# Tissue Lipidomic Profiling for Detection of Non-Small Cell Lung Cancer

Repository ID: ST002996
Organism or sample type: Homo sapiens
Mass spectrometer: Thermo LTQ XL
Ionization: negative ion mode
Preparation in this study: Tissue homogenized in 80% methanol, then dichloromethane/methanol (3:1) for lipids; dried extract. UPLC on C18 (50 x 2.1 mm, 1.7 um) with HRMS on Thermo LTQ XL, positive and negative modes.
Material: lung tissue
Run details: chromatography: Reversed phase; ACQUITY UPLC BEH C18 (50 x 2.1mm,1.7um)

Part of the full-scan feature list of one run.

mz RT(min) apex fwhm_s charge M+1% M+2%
922.5089 12.27 8.8e4 21 2 78 -
295.0834 12.27 8.4e4 40 - - -
697.5745 12.27 7.4e4 24 - - -
178.8581 12.27 7.0e4 35 - - -
109.0394 12.29 2.7e5 141 - - -
683.5288 12.29 2.1e5 22 1 41 -
108.0189 12.29 1.3e5 55 - - -
184.0508 12.29 1.2e5 143 - - -
459.0597 12.31 1.3e5 139 - - -
159.0302 12.31 1.3e5 102 - - -
143.0239 12.31 1.2e5 150 - - -
195.0502 12.31 1.2e5 70 - - -
160.0142 12.31 9.3e4 173 - - -
406.1092 12.31 9.0e4 44 - - -
168.0557 12.31 8.3e4 86 - - -
532.9257 12.31 8.3e4 184 - - -
848.6590 12.31 8.2e4 32 - - -
342.1291 12.31 7.1e4 54 - - -
185.0460 12.33 1.7e5 95 - - -
135.0188 12.33 1.6e5 131 - - -
373.1412 12.33 1.3e5 39 - - -
265.0735 12.33 9.3e4 123 - - -
180.8586 12.33 9.2e4 45 - - -
186.0665 12.33 8.6e4 145 - - -
369.1211 12.33 8.6e4 40 - - -
189.0410 12.33 7.8e4 80 - - -
228.7983 12.33 7.0e4 73 - - -
762.9448 12.33 6.9e4 13 2 83 -
370.1404 12.35 9.4e5 46 - - -
107.0237 12.35 3.6e5 144 - - -
469.0214 12.35 3.5e5 45 - - -
781.5959 12.35 2.9e5 24 - - -
142.0399 12.35 2.8e5 145 - - -
148.0505 12.35 2.3e5 137 - - -
249.0785 12.35 2.2e5 54 - - -
122.0347 12.35 1.9e5 103 - - -
280.0924 12.35 1.9e5 32 - - -
169.0510 12.35 1.7e5 170 - - -
920.6767 12.35 1.6e5 26 1 63 -
239.0282 12.35 1.6e5 58 - - -
